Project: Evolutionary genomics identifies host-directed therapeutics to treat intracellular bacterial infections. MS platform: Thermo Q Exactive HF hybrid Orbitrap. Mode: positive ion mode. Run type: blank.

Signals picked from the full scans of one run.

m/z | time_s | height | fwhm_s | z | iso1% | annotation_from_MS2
195.123 | 84 | 4.4e8 | 2 | 1 | 9 |
110.020 | 84 | 6.4e7 | 4 | - | - |
239.149 | 84 | 5.8e7 | 2 | 1 | 10 | C10H23O6+
212.149 | 84 | 5.7e7 | 2 | 1 | 8 |
256.175 | 84 | 4.3e7 | 2 | 1 | 11 | C10H22O6 [M+NH4]+
98.512 | 84 | 4.0e7 | 3 | - | - |
300.201 | 84 | 2.8e7 | 2 | 1 | 14 | C12H26O7 [M+NH4]+
344.228 | 84 | 1.7e7 | 2 | 1 | 13 |
388.254 | 84 | 1.3e7 | 2 | 1 | 20 | C16H34O9 [M+NH4]+
432.280 | 84 | 9.2e6 | 2 | 1 | 20 |
240.180 | 84 | 8.8e6 | 2 | 1 | 10 |
283.175 | 84 | 6.2e6 | 2 | 1 | 14 |
476.306 | 84 | 6.1e6 | 2 | 1 | 22 |
177.112 | 84 | 4.2e6 | 2 | - | - | C8H17O4+
109.022 | 84 | 3.9e6 | 5 | - | - |
520.333 | 84 | 3.7e6 | 2 | 1 | 24 |
217.104 | 84 | 3.7e6 | 1 | - | - |
89.060 | 84 | 3.4e6 | 3 | - | - |
333.039 | 84 | 2.7e6 | 2 | - | - |
60.045 | 84 | 2.3e6 | 3 | - | - |
109.522 | 84 | 2.2e6 | 4 | - | - |
327.918 | 84 | 2.2e6 | 7 | - | - |
213.232 | 84 | 1.6e6 | 2 | - | - |
141.959 | 84 | 4.4e7 | 8 | - | - |
97.969 | 84 | 6.9e6 | 5 | - | - |
181.988 | 84 | 5.4e6 | 31 | - | - |
74.096 | 84 | 4.6e6 | 3 | - | - |
359.818 | 84 | 4.4e6 | 6 | 1 | 12 |
258.279 | 84 | 2.9e6 | 2 | 1 | 22 |
84.081 | 84 | 2.7e6 | 3 | - | - |
407.824 | 84 | 2.4e6 | 7 | - | - |
370.368 | 84 | 1.9e6 | 2 | 1 | 23 |
564.359 | 84 | 1.9e6 | 2 | - | - |
288.891 | 84 | 1.6e6 | 8 | - | - |
150.085 | 84 | 1.2e7 | 2 | 1 | 10 |
230.248 | 84 | 5.4e6 | 4 | 1 | 15 |
185.201 | 84 | 2.8e6 | 3 | - | - |
83.060 | 84 | 2.5e6 | 7 | - | - |
405.824 | 84 | 2.4e6 | 7 | - | - |
505.749 | 84 | 2.2e6 | 5 | 1 | 16 |
342.336 | 84 | 2.0e6 | 2 | 1 | 23 |
151.096 | 86 | 4.6e7 | 2 | 1 | 6 |
168.123 | 86 | 2.0e7 | 2 | 1 | 6 |
74.096 | 86 | 6.0e6 | 2 | - | - |
196.155 | 86 | 1.9e6 | 2 | - | - |
173.078 | 86 | 1.8e6 | 2 | - | - |
98.512 | 86 | 1.8e7 | 2 | - | - |
138.995 | 86 | 1.7e7 | 15 | - | - |
123.055 | 86 | 2.4e6 | 9 | - | - | Nicotinamide, C6H6N2O [M+H]+
112.112 | 87 | 6.1e6 | 3 | - | - | C7H14N+
74.096 | 87 | 5.4e6 | 2 | - | - |
113.964 | 89 | 7.7e6 | 3 | - | - |
74.096 | 90 | 5.2e6 | 2 | 1 | 6 |
106.032 | 90 | 8.5e6 | 4 | 1 | 3 | C3H8NOS+
112.112 | 90 | 5.1e6 | 4 | - | - | C7H14N+
144.982 | 91 | 3.6e7 | 37 | 1 | 4 |
213.983 | 91 | 2.0e6 | 24 | - | - |
141.959 | 91 | 2.8e7 | 6 | - | - |
98.512 | 92 | 8.9e6 | 4 | - | - |
113.964 | 92 | 6.1e6 | 3 | - | - |
110.020 | 93 | 1.7e7 | 2 | - | - |
112.112 | 93 | 4.6e6 | 4 | - | - | C7H14N+
106.032 | 93 | 3.9e6 | 3 | - | - | C3H8NOS+
80.049 | 93 | 1.6e6 | 13 | 1 | 7 |
98.512 | 96 | 8.4e6 | 2 | - | - |
113.964 | 96 | 5.8e6 | 7 | - | - |
110.020 | 96 | 1.6e7 | 4 | - | - |
172.956 | 97 | 7.1e6 | 27 | 1 | 4 |
112.112 | 97 | 4.8e6 | 4 | - | - | C7H14N+
111.020 | 97 | 3.4e6 | 27 | - | - |
74.096 | 97 | 4.3e6 | 3 | - | - |
141.959 | 98 | 2.6e7 | 3 | - | - |
110.020 | 98 | 1.5e7 | 4 | - | - |
98.512 | 99 | 7.6e6 | 4 | - | - |
74.096 | 100 | 4.4e6 | 2 | - | - |
133.076 | 100 | 2.6e6 | 4 | - | - |
74.096 | 101 | 4.4e6 | 2 | - | - |
100.076 | 101 | 2.3e6 | 5 | - | - |
112.112 | 102 | 4.7e6 | 4 | - | - | C7H14N+
113.964 | 102 | 4.9e6 | 7 | - | - |
74.096 | 103 | 4.4e6 | 3 | - | - |
141.959 | 104 | 2.2e7 | 4 | - | - |
98.512 | 104 | 6.5e6 | 6 | - | - |
131.162 | 104 | 2.0e6 | 2 | - | - |
121.040 | 105 | 6.4e6 | 4 | - | - |
97.969 | 105 | 3.6e6 | 4 | - | - |
74.096 | 105 | 4.8e6 | 8 | - | - |
112.112 | 105 | 4.5e6 | 5 | - | - | C7H14N+
133.076 | 105 | 4.5e6 | 6 | 1 | 8 |
239.149 | 105 | 2.6e6 | 4 | 1 | 13 |
256.175 | 105 | 2.0e6 | 4 | 1 | 10 |
139.050 | 106 | 1.2e7 | 14 | 1 | 7 |
121.040 | 106 | 6.4e6 | 3 | 1 | 7 |
100.076 | 106 | 2.5e6 | 10 | - | - |
299.912 | 109 | 4.0e6 | 15 | 1 | 8 |
97.969 | 109 | 2.6e6 | 2 | - | - |
121.040 | 109 | 5.1e6 | 3 | - | - |
130.159 | 111 | 6.7e7 | 7 | - | - |
113.964 | 111 | 3.9e6 | 8 | - | - |
97.969 | 111 | 2.4e6 | 2 | - | - |
158.949 | 111 | 2.5e6 | 26 | - | - |
98.512 | 113 | 5.7e6 | 3 | - | - |
97.969 | 113 | 2.1e6 | 2 | - | - |
112.112 | 114 | 4.6e6 | 7 | - | - | C7H14N+
199.975 | 114 | 3.0e7 | 27 | 1 | 3 |
241.002 | 114 | 5.4e6 | 27 | - | - |
203.971 | 114 | 2.5e6 | 27 | - | - |
316.903 | 114 | 2.3e6 | 27 | - | - |
110.020 | 116 | 1.0e7 | 2 | - | - |
98.512 | 116 | 5.3e6 | 2 | - | - |
122.096 | 116 | 1.7e6 | 6 | 1 | 10 |
97.969 | 116 | 2.0e6 | 5 | - | - |
74.096 | 117 | 4.8e6 | 5 | - | - |
130.159 | 117 | 1.3e8 | 9 | 1 | 9 |
197.980 | 117 | 2.0e6 | 26 | - | - |
98.512 | 118 | 5.0e6 | 2 | - | - |
113.964 | 118 | 3.1e6 | 4 | - | - |
169.977 | 118 | 2.3e6 | 30 | - | - |
112.112 | 119 | 4.7e6 | 8 | - | - | C7H14N+
171.993 | 119 | 2.1e6 | 13 | - | - |
98.512 | 121 | 4.8e6 | 9 | - | - |
131.163 | 121 | 3.4e6 | 2 | - | - |
110.020 | 122 | 9.4e6 | 29 | - | - |
141.959 | 123 | 1.2e7 | 4 | 1 | 3 |
274.274 | 123 | 2.4e6 | 15 | - | - |
100.076 | 123 | 2.5e6 | 3 | - | - |
74.097 | 124 | 3.4e6 | 3 | - | - |
113.964 | 125 | 2.9e6 | 4 | 1 | 4 |
102.128 | 126 | 3.0e6 | 6 | - | - | C6H16N+
100.076 | 126 | 2.5e6 | 3 | - | - |
113.964 | 128 | 2.8e6 | 2 | - | - |
98.512 | 129 | 4.0e6 | 2 | - | - |
141.959 | 130 | 9.1e6 | 4 | 1 | 4 |
98.512 | 130 | 3.9e6 | 5 | - | - |
113.964 | 130 | 2.4e6 | 2 | - | - |
74.096 | 130 | 4.7e6 | 17 | - | - |
112.112 | 131 | 4.8e6 | 3 | - | - | C7H14N+
102.128 | 131 | 3.3e6 | 4 | - | - | C6H16N+
100.076 | 132 | 2.5e6 | 6 | - | - |
112.112 | 134 | 4.5e6 | 2 | - | - | C7H14N+
141.959 | 135 | 1.2e7 | 2 | - | - |
98.512 | 135 | 3.7e6 | 7 | - | - |
97.969 | 137 | 2.1e6 | 5 | 1 | 3 |
141.959 | 137 | 1.3e7 | 2 | - | - |
102.128 | 138 | 3.1e6 | 10 | - | - | C6H16N+
112.112 | 138 | 4.7e6 | 2 | - | - | C7H14N+
100.076 | 138 | 2.5e6 | 7 | - | - |
141.959 | 139 | 1.3e7 | 4 | - | - |
113.964 | 139 | 2.8e6 | 12 | - | - |
112.112 | 141 | 4.6e6 | 2 | - | - | C7H14N+
287.889 | 141 | 2.0e6 | 27 | - | - |
328.915 | 142 | 3.6e6 | 27 | - | - |
100.076 | 143 | 2.6e6 | 4 | - | - |
102.128 | 144 | 2.9e6 | 3 | - | - | C6H16N+
141.959 | 145 | 1.2e7 | 4 | - | - |
118.065 | 145 | 4.1e6 | 8 | - | - |
113.964 | 145 | 2.7e6 | 2 | - | - |
97.969 | 145 | 2.0e6 | 2 | - | - |
112.112 | 145 | 4.9e6 | 2 | - | - | C7H14N+
113.964 | 147 | 2.5e6 | 7 | - | - |
97.969 | 147 | 1.9e6 | 2 | - | - |
102.128 | 147 | 2.9e6 | 2 | - | - | C6H16N+
112.112 | 148 | 4.5e6 | 4 | - | - | C7H14N+
142.134 | 148 | 2.5e6 | 7 | 1 | 8 |
100.076 | 148 | 2.4e6 | 5 | - | - |
141.959 | 150 | 1.1e7 | 4 | - | - |
97.969 | 151 | 1.7e6 | 10 | - | - |
112.112 | 152 | 5.5e6 | 3 | - | - | C7H14N+
100.076 | 152 | 2.6e6 | 5 | - | - |
130.159 | 152 | 6.3e6 | 5 | 1 | 8 |
102.128 | 152 | 2.8e6 | 5 | - | - | C6H16N+
159.969 | 152 | 2.0e6 | 61 | - | - |
102.128 | 154 | 3.0e6 | 4 | - | - | C6H16N+
80.049 | 154 | 1.6e6 | 10 | - | - |
141.959 | 155 | 9.8e6 | 8 | - | - |
100.076 | 155 | 2.4e6 | 5 | - | - |
112.112 | 155 | 7.6e6 | 4 | 1 | 8 | C7H14N+
61.040 | 156 | 3.9e6 | 2 | - | - |
100.076 | 159 | 2.4e6 | 7 | - | - |
110.020 | 160 | 4.0e6 | 34 | - | - |
61.040 | 161 | 1.1e7 | 4 | - | - |
61.040 | 162 | 1.0e7 | 2 | - | - |
141.959 | 164 | 7.8e6 | 4 | - | - |
61.040 | 164 | 1.2e7 | 3 | - | - |
191.962 | 165 | 1.9e6 | 12 | - | - |
61.040 | 167 | 1.2e7 | 4 | 1 | 1 |
141.959 | 167 | 8.0e6 | 2 | - | - |
201.991 | 167 | 3.8e6 | 12 | - | - |
100.076 | 167 | 2.5e6 | 7 | - | - |
113.964 | 167 | 1.9e6 | 3 | - | - |
113.964 | 169 | 1.7e6 | 6 | - | - |
141.959 | 170 | 8.2e6 | 5 | - | - |
61.040 | 170 | 7.8e6 | 3 | - | - |
185.097 | 176 | 1.8e6 | 10 | 1 | 12 |
113.964 | 176 | 1.7e6 | 5 | - | - |
102.128 | 178 | 3.7e6 | 2 | - | - | C6H16N+
113.964 | 179 | 1.7e6 | 11 | 1 | 4 |
112.112 | 179 | 2.2e6 | 2 | - | - | C7H14N+
141.959 | 180 | 7.7e6 | 11 | - | - |
118.065 | 180 | 4.4e6 | 15 | - | - |
